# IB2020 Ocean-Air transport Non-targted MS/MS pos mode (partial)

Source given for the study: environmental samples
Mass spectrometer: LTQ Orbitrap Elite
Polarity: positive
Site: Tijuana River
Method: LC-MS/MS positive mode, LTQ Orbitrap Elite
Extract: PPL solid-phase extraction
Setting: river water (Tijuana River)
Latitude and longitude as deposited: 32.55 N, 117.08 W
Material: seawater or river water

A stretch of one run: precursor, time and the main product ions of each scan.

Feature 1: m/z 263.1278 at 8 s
ProductMz: 189.090; 189.126; 189.163; 203.069; 203.106; 203.142; 217.121; 231.137; 245.116; 245.152
Intensity: 467; 384; 369; 393; 999; 366; 887; 338; 861; 539

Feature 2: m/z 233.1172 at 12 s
ProductMz: 145.101; 159.116; 173.095; 173.132; 177.090; 187.111; 205.121; 215.105; 215.142; 233.114
Intensity: 112; 157; 314; 115; 103; 116; 149; 109; 133; 999

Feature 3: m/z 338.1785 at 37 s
ProductMz: 57.970; 131.156; 157.066; 219.084; 246.978; 262.989; 263.992; 264.987; 272.845; 338.183
Intensity: 80; 79; 160; 180; 111; 472; 999; 349; 72; 670

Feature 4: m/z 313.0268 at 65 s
ProductMz: 163.027; 207.053; 231.053; 233.069; 251.079; 313.025
Intensity: 26; 76; 32; 554; 508; 999

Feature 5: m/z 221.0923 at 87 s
ProductMz: 130.064; 158.059; 161.095; 175.086; 204.065; 221.093
Intensity: 44; 97; 46; 999; 45; 515

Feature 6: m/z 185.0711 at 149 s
ProductMz: 162.054; 185.070
Intensity: 999; 646

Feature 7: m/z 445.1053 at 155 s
ProductMz: 321.121; 365.147; 366.151; 445.104
Intensity: 35; 641; 98; 999

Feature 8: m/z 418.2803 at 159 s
ProductMz: 91.054; 119.085; 136.112
Intensity: 109; 368; 999

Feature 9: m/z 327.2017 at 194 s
ProductMz: 89.059; 107.070; 133.085; 177.112
Intensity: 999; 85; 931; 167

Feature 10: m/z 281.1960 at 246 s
ProductMz: 101.059; 181.071; 195.087; 221.102; 249.097
Intensity: 42; 470; 63; 999; 692

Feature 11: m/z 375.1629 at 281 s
ProductMz: 358.199; 375.161
Intensity: 5; 999

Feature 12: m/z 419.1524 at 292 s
ProductMz: 419.143; 419.187
Intensity: 999; 759

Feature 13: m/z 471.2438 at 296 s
ProductMz: 101.059; 119.883; 161.194; 182.184; 362.178; 384.193; 394.204; 438.789; 453.206; 471.251
Intensity: 84; 60; 49; 66; 72; 71; 50; 58; 55; 999

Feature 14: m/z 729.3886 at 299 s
ProductMz: 729.385; 729.546
Intensity: 999; 29

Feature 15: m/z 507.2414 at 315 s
ProductMz: 507.198; 507.267
Intensity: 999; 112

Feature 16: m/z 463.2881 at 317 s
ProductMz: 463.236; 463.292; 463.367
Intensity: 101; 999; 33

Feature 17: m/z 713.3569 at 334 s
ProductMz: 79.270
Intensity: 999

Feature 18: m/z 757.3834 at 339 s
ProductMz: 757.376
Intensity: 999

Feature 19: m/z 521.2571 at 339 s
ProductMz: 520.171; 521.180; 521.253
Intensity: 14; 223; 999

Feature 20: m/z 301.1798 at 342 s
ProductMz: 121.064; 135.080; 147.080; 149.096; 173.096; 187.111; 265.158; 283.169; 284.172; 301.181
Intensity: 615; 199; 219; 269; 248; 152; 281; 999; 252; 635

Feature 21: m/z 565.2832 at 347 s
ProductMz: 564.190; 565.206; 565.279
Intensity: 8; 123; 999

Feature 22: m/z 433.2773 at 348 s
ProductMz: 433.237; 433.281
Intensity: 272; 999

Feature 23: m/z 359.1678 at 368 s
ProductMz: 99.044; 203.127; 359.165
Intensity: 18; 8; 999

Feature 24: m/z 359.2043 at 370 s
ProductMz: 99.044; 359.205
Intensity: 12; 999

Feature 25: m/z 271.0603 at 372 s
ProductMz: 270.046; 270.148; 270.183; 271.060; 271.095; 271.131; 271.148
Intensity: 44; 9; 10; 999; 123; 40; 36

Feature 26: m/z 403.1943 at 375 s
ProductMz: 403.189; 403.239
Intensity: 999; 485

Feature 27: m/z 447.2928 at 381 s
ProductMz: 323.105; 324.113; 447.296
Intensity: 6; 5; 999

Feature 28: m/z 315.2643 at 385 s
ProductMz: 314.094; 315.019; 315.077; 315.106; 315.173; 315.212
Intensity: 77; 675; 230; 999; 198; 314

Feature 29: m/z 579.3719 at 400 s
ProductMz: 578.358; 579.370
Intensity: 540; 999

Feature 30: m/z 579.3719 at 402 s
ProductMz: 578.358; 579.370
Intensity: 369; 999

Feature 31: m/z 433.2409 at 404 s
ProductMz: 245.099
Intensity: 999

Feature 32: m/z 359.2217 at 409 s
ProductMz: 344.088
Intensity: 999

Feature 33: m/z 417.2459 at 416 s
ProductMz: 206.092; 345.224
Intensity: 999; 910

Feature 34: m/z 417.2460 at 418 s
ProductMz: 417.207; 417.251
Intensity: 519; 999

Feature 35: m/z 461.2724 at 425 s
ProductMz: 461.227; 461.279
Intensity: 250; 999

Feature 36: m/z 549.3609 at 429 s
ProductMz: 549.290; 549.361
Intensity: 166; 999

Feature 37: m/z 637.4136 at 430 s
ProductMz: 637.412
Intensity: 999

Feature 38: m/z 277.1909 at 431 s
ProductMz: 182.014; 206.014; 230.014; 234.009; 249.126; 253.006; 258.009
Intensity: 403; 322; 341; 355; 320; 999; 556

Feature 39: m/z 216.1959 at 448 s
ProductMz: 215.070; 215.999; 216.078; 216.136; 216.173
Intensity: 51; 267; 999; 198; 72

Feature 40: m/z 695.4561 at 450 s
ProductMz: 695.453
Intensity: 999

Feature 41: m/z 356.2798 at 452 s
ProductMz: 58.065; 81.070; 84.081; 123.116; 140.143; 217.142; 356.285
Intensity: 133; 12; 14; 164; 135; 33; 999

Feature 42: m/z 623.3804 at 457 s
ProductMz: 95.989; 145.061; 217.007; 250.822; 299.225; 373.212; 489.430; 498.294; 609.923; 617.480
Intensity: 68; 67; 67; 69; 67; 237; 64; 999; 69; 76

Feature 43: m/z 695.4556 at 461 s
ProductMz: 695.454
Intensity: 999

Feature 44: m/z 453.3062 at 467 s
ProductMz: 145.085; 229.896; 229.915; 246.261; 365.321; 375.160; 379.078; 420.902; 435.252; 453.301
Intensity: 34; 35; 43; 35; 53; 38; 36; 32; 36; 999

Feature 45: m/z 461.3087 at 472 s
ProductMz: 460.257; 461.308
Intensity: 105; 999

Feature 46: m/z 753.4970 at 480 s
ProductMz: 753.494; 753.614; 753.663
Intensity: 999; 34; 33

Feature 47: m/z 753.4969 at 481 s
ProductMz: 753.493
Intensity: 999

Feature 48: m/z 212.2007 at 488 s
ProductMz: 170.153; 212.200
Intensity: 8; 999

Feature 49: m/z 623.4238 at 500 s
ProductMz: 622.419; 623.422
Intensity: 469; 999

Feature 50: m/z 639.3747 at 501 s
ProductMz: 166.086; 208.096; 291.169; 301.154; 305.184; 319.164; 333.180; 351.190
Intensity: 96; 298; 999; 92; 52; 45; 217; 48

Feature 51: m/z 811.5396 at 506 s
ProductMz: 811.536; 811.665
Intensity: 999; 28

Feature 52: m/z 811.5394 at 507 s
ProductMz: 811.535; 811.666
Intensity: 999; 31

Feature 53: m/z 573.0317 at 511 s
ProductMz: 124.999; 169.025; 201.007; 245.034; 247.031; 267.002; 343.009; 345.007; 391.156; 499.367
Intensity: 850; 999; 55; 137; 58; 305; 146; 60; 216; 50

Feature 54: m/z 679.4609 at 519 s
ProductMz: 679.458
Intensity: 999

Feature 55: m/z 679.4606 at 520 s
ProductMz: 679.458
Intensity: 999

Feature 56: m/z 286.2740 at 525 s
ProductMz: 118.086; 286.273
Intensity: 47; 999

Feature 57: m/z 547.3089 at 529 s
ProductMz: 547.306
Intensity: 999

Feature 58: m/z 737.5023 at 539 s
ProductMz: 737.500
Intensity: 999

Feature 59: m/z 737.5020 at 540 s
ProductMz: 737.499
Intensity: 999

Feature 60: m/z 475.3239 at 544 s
ProductMz: 474.274; 474.340; 475.323
Intensity: 195; 6; 999

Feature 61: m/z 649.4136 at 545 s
ProductMz: 649.411
Intensity: 999

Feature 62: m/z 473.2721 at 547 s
ProductMz: 472.276; 472.342; 473.269; 473.340
Intensity: 6; 20; 999; 135

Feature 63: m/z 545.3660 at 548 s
ProductMz: 503.317; 545.364
Intensity: 7; 999

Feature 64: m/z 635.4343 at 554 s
ProductMz: 635.432
Intensity: 999

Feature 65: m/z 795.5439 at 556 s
ProductMz: 795.541; 795.669; 795.724
Intensity: 999; 33; 38

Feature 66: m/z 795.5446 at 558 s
ProductMz: 795.541
Intensity: 999

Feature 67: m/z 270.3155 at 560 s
ProductMz: 269.037; 270.046; 270.092; 270.127; 270.185; 270.243; 270.315
Intensity: 11; 578; 79; 34; 22; 63; 999

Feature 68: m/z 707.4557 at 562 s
ProductMz: 707.453; 707.606
Intensity: 999; 32

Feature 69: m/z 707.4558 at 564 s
ProductMz: 707.453; 707.606
Intensity: 999; 28

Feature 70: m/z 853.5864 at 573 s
ProductMz: 853.583; 853.787
Intensity: 999; 28

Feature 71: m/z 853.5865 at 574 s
ProductMz: 853.582; 853.786
Intensity: 999; 28

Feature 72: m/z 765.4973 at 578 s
ProductMz: 765.494
Intensity: 999

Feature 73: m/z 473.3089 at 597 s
ProductMz: 473.187; 473.224; 473.256; 473.358
Intensity: 27; 84; 156; 999

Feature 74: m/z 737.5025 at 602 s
ProductMz: 737.499; 737.615; 737.663
Intensity: 999; 31; 33

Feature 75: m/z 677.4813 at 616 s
ProductMz: 677.478; 677.577; 677.622
Intensity: 999; 36; 31

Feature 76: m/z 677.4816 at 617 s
ProductMz: 677.478
Intensity: 999

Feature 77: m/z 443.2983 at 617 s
ProductMz: 443.285; 443.331; 443.407
Intensity: 999; 721; 30

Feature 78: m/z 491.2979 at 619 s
ProductMz: 365.154; 491.296
Intensity: 7; 999

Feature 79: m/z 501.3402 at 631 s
ProductMz: 245.099; 501.340
Intensity: 17; 999

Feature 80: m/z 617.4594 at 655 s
ProductMz: 617.457; 617.582
Intensity: 999; 28

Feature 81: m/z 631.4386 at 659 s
ProductMz: 631.437
Intensity: 999

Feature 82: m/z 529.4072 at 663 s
ProductMz: 529.406
Intensity: 999

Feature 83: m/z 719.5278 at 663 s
ProductMz: 719.525
Intensity: 999

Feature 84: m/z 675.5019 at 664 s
ProductMz: 675.499
Intensity: 999

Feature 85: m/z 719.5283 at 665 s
ProductMz: 718.477; 719.525
Intensity: 127; 999

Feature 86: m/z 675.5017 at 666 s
ProductMz: 675.499
Intensity: 999

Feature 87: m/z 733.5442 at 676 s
ProductMz: 733.540
Intensity: 999

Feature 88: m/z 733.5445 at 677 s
ProductMz: 732.498; 733.541
Intensity: 33; 999

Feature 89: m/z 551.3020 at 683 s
ProductMz: 437.268; 522.298; 523.305; 524.305; 551.298
Intensity: 5; 7; 30; 14; 999

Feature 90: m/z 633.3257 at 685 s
ProductMz: 283.264; 307.266; 513.376; 514.378; 553.362; 633.318
Intensity: 10; 5; 37; 22; 8; 999

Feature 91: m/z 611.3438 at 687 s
ProductMz: 115.086; 118.834; 283.261; 284.267; 341.268; 351.301; 352.286; 369.310; 385.292; 386.295
Intensity: 999; 190; 772; 415; 322; 530; 417; 397; 509; 340

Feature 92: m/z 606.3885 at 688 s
ProductMz: 109.100; 135.116; 169.121; 183.137; 197.153; 199.131; 211.168; 271.187; 299.221; 350.304
Intensity: 425; 392; 642; 951; 613; 659; 999; 969; 585; 393

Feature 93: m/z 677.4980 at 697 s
ProductMz: 570.166
Intensity: 999

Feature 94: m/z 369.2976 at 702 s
ProductMz: 368.424; 369.297; 369.427
Intensity: 160; 999; 53

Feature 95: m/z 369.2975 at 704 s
ProductMz: 227.179; 369.296
Intensity: 5; 999

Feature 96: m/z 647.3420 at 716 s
ProductMz: 527.389; 528.392; 647.339
Intensity: 37; 14; 999

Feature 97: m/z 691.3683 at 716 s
ProductMz: 309.278; 571.416; 572.418; 691.365
Intensity: 6; 30; 14; 999

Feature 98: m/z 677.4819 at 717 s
ProductMz: 677.479
Intensity: 999

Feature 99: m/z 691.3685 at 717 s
ProductMz: 309.278; 435.281; 571.414; 572.420; 691.364
Intensity: 11; 10; 38; 17; 999

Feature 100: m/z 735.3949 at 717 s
ProductMz: 615.442; 616.446; 735.391
Intensity: 23; 11; 999
